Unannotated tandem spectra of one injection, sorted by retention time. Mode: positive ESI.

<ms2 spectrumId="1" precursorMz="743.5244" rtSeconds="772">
<productMz>380.2502 409.2695 447.2966 467.3104 505.3369 525.3505 554.3680 583.3862 737.5064 741.5642</productMz>
<rel>59 100 60 88 50 62 58 45 76 73</rel>
</ms2>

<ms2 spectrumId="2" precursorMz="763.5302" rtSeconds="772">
<productMz>175.1346 351.2223 438.2879 467.3075 525.3500 745.1768 759.8598 760.1810 760.5211 761.5888</productMz>
<rel>35 38 35 36 44 46 34 48 67 100</rel>
</ms2>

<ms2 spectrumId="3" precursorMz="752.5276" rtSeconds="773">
<productMz>449.2706 468.2877 475.3046 512.6652 525.3542 526.3459 554.8644 583.3878 728.5051 750.4926</productMz>
<rel>72 79 67 79 73 67 67 100 80 72</rel>
</ms2>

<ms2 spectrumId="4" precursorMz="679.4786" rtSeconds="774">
<productMz>117.0887 380.2515 409.2695 438.2820 467.3092 496.3300 525.3568 554.3694 612.9171 641.9373</productMz>
<rel>52 75 59 77 81 100 52 61 64 65</rel>
</ms2>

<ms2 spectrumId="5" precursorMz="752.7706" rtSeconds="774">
<productMz>99.0822 175.1326 184.0720 410.2527 447.2900 553.3578 554.3774 749.6050 750.5035 750.8548</productMz>
<rel>77 96 77 100 77 74 85 79 88 80</rel>
</ms2>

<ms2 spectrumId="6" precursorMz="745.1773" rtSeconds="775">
<productMz>389.2511 409.2647 438.2905 447.2954 467.3134 496.3302 525.3490 742.7574 743.0083 745.1770</productMz>
<rel>5 6 8 6 7 7 6 8 6 100</rel>
</ms2>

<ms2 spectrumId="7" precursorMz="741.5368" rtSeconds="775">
<productMz>117.0912 389.2527 409.2654 438.2840 467.3078 467.8133 496.3246 496.8326 525.3490 737.5027</productMz>
<rel>65 76 83 84 100 80 66 86 86 72</rel>
</ms2>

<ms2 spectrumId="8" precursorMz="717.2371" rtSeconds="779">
<productMz>424.2759 453.8062 467.3081 583.3816 715.4790 715.5914 717.2402</productMz>
<rel>7 8 9 7 7 6 100</rel>
</ms2>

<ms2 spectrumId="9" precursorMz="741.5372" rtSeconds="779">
<productMz>117.0924 380.2475 409.2658 438.2872 447.2939 467.3080 496.3283 505.3367 525.3519 554.3691</productMz>
<rel>46 62 51 100 69 92 67 55 70 50</rel>
</ms2>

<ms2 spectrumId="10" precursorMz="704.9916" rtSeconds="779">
<productMz>380.2437 438.2873 496.3307 518.3408 525.3553 547.3646 583.9011 634.9207 701.6652 703.4743</productMz>
<rel>100 91 88 79 98 74 82 76 83 72</rel>
</ms2>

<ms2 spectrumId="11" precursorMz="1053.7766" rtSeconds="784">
<productMz>245.2259 263.2363 307.2641 308.2693 583.4741 657.3638 701.3967 963.6174 1049.7528 1053.7836</productMz>
<rel>9 19 73 14 8 13 15 11 10 100</rel>
</ms2>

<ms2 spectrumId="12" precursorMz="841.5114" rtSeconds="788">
<productMz>184.0736 377.2670 579.2817 603.2810 613.4794 615.4964 616.5016 617.5089 839.4921 841.5085</productMz>
<rel>6 10 7 7 9 100 43 15 25 25</rel>
</ms2>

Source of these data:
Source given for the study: food metagenome
Mass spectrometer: maXis
Run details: food category: food_source_complex; setting: solid material, frozen; material: Fish_based_zoo; method: C18 reverse phase UHPLC, ESI positive, Bruker maXis impact HD; extract: ethanol-water (19:1)
Study: GFOP - Food - Beverage - Data set 1
Accession: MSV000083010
